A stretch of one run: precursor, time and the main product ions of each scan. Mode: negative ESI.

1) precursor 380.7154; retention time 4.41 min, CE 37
# Intense [above 33% of base peak]
126.9055
# Moderate [8-33%]
380.7160
# Faint [below 8%]
72.1290

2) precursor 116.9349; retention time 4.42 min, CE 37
# Intense [above 33% of base peak]
116.9351
# Moderate [8-33%]
71.1555 / 97.3835
# Faint [below 8%]
98.4710 / 105.7100 / 107.6953

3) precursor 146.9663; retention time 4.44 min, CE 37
# Intense [above 33% of base peak]
61.9885
# Faint [below 8%]
72.3990 / 81.5275 / 130.0829

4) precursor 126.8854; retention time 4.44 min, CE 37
# Intense [above 33% of base peak]
126.9054
# Faint [below 8%]
127.0498

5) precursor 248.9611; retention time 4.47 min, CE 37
# Intense [above 33% of base peak]
112.9860
# Moderate [8-33%]
98.9493

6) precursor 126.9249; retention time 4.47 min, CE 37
# Intense [above 33% of base peak]
126.9055

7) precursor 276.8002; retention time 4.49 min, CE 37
# Intense [above 33% of base peak]
126.9055 / 276.8002
# Faint [below 8%]
71.9741

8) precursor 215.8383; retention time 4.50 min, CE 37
# Intense [above 33% of base peak]
126.9055 / 215.8385
# Moderate [8-33%]
70.9960
# Faint [below 8%]
70.9922

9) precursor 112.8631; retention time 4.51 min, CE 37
# Intense [above 33% of base peak]
68.9960 / 71.7278
# Moderate [8-33%]
84.6338 / 84.9907 / 93.7834 / 93.9088 / 97.3832

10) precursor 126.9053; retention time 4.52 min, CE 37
# Intense [above 33% of base peak]
126.9055

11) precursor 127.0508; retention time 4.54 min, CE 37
# Intense [above 33% of base peak]
126.9055

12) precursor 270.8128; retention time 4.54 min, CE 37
# Intense [above 33% of base peak]
126.9055
# Faint [below 8%]
68.7695 / 98.4525 / 213.7415

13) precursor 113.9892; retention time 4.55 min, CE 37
# Intense [above 33% of base peak]
71.6676
# Moderate [8-33%]
53.6497 / 95.2996 / 97.8577

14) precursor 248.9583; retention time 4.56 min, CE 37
# Intense [above 33% of base peak]
112.9861
# Moderate [8-33%]
98.9494
# Faint [below 8%]
126.9058

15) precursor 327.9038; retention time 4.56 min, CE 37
# Intense [above 33% of base peak]
126.9055

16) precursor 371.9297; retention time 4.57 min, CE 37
# Intense [above 33% of base peak]
126.9054
# Faint [below 8%]
71.4684

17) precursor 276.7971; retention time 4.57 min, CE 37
# Intense [above 33% of base peak]
126.9054 / 276.8002

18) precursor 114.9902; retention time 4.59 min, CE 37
# Intense [above 33% of base peak]
50.5198 / 62.3253 / 63.1844 / 71.9545 / 71.9578 / 106.3707 / 111.2138

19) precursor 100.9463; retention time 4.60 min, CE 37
# Intense [above 33% of base peak]
100.9464
# Faint [below 8%]
70.4977 / 70.5020 / 84.9515 / 93.0469

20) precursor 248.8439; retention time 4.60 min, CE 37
# Intense [above 33% of base peak]
112.9860
# Moderate [8-33%]
98.9493
# Faint [below 8%]
126.9055 / 248.8443

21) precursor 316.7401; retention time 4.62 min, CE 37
# Intense [above 33% of base peak]
112.9860 / 316.7406
# Moderate [8-33%]
126.9055
# Faint [below 8%]
54.9529 / 180.9743 / 210.2040 / 307.2287

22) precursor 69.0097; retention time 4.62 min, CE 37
# Intense [above 33% of base peak]
64.0493 / 65.2898 / 69.0096

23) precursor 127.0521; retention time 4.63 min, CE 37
# Intense [above 33% of base peak]
126.9054
# Faint [below 8%]
127.0519

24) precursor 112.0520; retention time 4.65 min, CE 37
# Intense [above 33% of base peak]
72.3597 / 112.0519
# Moderate [8-33%]
55.5962 / 63.0944 / 67.3068

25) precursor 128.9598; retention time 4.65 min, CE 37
# Intense [above 33% of base peak]
109.2803 / 110.8869

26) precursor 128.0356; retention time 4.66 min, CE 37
# Intense [above 33% of base peak]
53.1862 / 72.2788 / 80.1686 / 80.6749 / 128.0362

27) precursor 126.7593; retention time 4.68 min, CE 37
# Intense [above 33% of base peak]
126.9054
# Faint [below 8%]
127.0495

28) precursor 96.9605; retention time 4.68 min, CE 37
# Intense [above 33% of base peak]
96.9603
# Faint [below 8%]
54.8260 / 81.6527 / 89.3123

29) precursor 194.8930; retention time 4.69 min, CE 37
# Intense [above 33% of base peak]
126.9054
# Faint [below 8%]
71.2277 / 194.8931

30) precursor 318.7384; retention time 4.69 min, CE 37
# Intense [above 33% of base peak]
318.7388
# Moderate [8-33%]
72.3980 / 112.9043 / 126.9053
# Faint [below 8%]
89.8487 / 99.7193

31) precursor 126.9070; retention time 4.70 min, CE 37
# Intense [above 33% of base peak]
126.9055

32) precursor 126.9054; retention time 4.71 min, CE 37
# Intense [above 33% of base peak]
126.9053

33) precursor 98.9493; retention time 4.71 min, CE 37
# Intense [above 33% of base peak]
98.9494
# Faint [below 8%]
70.9977 / 82.9545

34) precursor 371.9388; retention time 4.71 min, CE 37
# Intense [above 33% of base peak]
126.9054

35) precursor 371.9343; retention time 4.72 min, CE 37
# Intense [above 33% of base peak]
126.9055

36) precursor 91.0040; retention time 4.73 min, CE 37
# Intense [above 33% of base peak]
76.2063

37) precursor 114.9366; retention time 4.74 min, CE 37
# Intense [above 33% of base peak]
114.9367
# Faint [below 8%]
55.5459 / 56.1923 / 58.9193 / 69.3906 / 72.2705 / 76.7134 / 76.8886 / 77.1868 / 109.5594

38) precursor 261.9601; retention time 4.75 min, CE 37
# Intense [above 33% of base peak]
126.9054
# Faint [below 8%]
98.0914 / 250.1784 / 251.0832

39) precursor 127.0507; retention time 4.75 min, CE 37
# Intense [above 33% of base peak]
126.9054
# Faint [below 8%]
126.7563 / 127.0494

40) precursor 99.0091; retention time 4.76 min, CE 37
# Intense [above 33% of base peak]
82.9544

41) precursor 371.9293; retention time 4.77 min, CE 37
# Intense [above 33% of base peak]
126.9055

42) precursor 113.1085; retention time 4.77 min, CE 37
# Intense [above 33% of base peak]
68.9959
# Moderate [8-33%]
50.5185 / 55.3681 / 72.3399 / 84.9910 / 102.3724

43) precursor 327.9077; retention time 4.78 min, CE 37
# Intense [above 33% of base peak]
126.9054
# Faint [below 8%]
55.1507 / 62.7420 / 71.2747 / 73.8094 / 117.7079 / 138.6458

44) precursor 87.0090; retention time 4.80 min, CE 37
# Intense [above 33% of base peak]
71.4017 / 73.5722 / 79.0867

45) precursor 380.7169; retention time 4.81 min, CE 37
# Intense [above 33% of base peak]
126.9054
# Moderate [8-33%]
380.7153

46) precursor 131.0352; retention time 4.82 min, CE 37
# Intense [above 33% of base peak]
51.8195 / 52.1619 / 54.8331 / 59.3181 / 69.3469 / 89.1563 / 119.4974

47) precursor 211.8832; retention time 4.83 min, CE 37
# Intense [above 33% of base peak]
126.9053
# Faint [below 8%]
74.7087 / 83.1041 / 211.8841

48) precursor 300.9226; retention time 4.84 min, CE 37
# Intense [above 33% of base peak]
126.9052
# Moderate [8-33%]
72.1904 / 72.5958 / 87.4881 / 104.4859 / 109.5167 / 118.5677 / 193.3108 / 295.6703

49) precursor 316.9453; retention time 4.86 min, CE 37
# Intense [above 33% of base peak]
112.9860
# Moderate [8-33%]
126.9053
# Faint [below 8%]
57.9445 / 180.9741 / 306.9603

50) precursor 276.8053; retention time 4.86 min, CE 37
# Intense [above 33% of base peak]
126.9055
# Faint [below 8%]
71.4665

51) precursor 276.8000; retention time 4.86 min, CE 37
# Intense [above 33% of base peak]
126.9054 / 276.8003

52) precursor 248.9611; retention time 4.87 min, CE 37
# Intense [above 33% of base peak]
98.9494 / 112.9861
# Faint [below 8%]
126.9055 / 187.2030

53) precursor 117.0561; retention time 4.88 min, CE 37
# Intense [above 33% of base peak]
59.0137 / 115.1276

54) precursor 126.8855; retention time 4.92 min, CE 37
# Intense [above 33% of base peak]
126.9055
# Faint [below 8%]
127.0518

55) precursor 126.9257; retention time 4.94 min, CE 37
# Intense [above 33% of base peak]
126.9054

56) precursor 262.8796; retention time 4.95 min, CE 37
# Intense [above 33% of base peak]
126.9055
# Moderate [8-33%]
72.1160 / 194.8931
# Faint [below 8%]
52.1902 / 94.4592 / 103.8304 / 127.5640 / 157.6244

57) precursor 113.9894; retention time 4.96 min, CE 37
# Intense [above 33% of base peak]
70.7472 / 70.7514
# Moderate [8-33%]
66.4302 / 87.3848 / 91.7639 / 97.3903 / 99.1364

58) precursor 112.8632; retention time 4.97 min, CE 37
# Intense [above 33% of base peak]
68.9960
# Moderate [8-33%]
84.9910 / 93.3546
# Faint [below 8%]
55.9775 / 57.1586 / 72.6703

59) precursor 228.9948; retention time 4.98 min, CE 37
# Intense [above 33% of base peak]
71.5103
# Moderate [8-33%]
54.3754 / 97.3834 / 119.5100 / 133.8192 / 135.4409 / 143.4674 / 148.6919 / 181.7444

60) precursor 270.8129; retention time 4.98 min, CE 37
# Intense [above 33% of base peak]
126.9056
# Moderate [8-33%]
71.8829
# Faint [below 8%]
51.5017

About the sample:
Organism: Mus musculus
MS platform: Thermo Q Exactive Plus Orbitrap
Preparation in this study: Hepatocytes extracted on dry ice with 80:20 methanol:water, dried, reconstituted in acetonitrile:methanol:water; mixed mode HILICpak VT50 2D column, Q Exactive Plus, negative ESI, full MS 65-975 m/z.
Study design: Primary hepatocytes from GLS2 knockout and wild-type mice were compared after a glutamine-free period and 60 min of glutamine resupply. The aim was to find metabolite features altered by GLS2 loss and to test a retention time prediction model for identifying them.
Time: 60 min after glutamine
Genotype: wild type
Treatment: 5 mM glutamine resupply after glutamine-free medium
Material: primary hepatocytes
Data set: GLS2KO vs WT mouse hepatocytes
Repository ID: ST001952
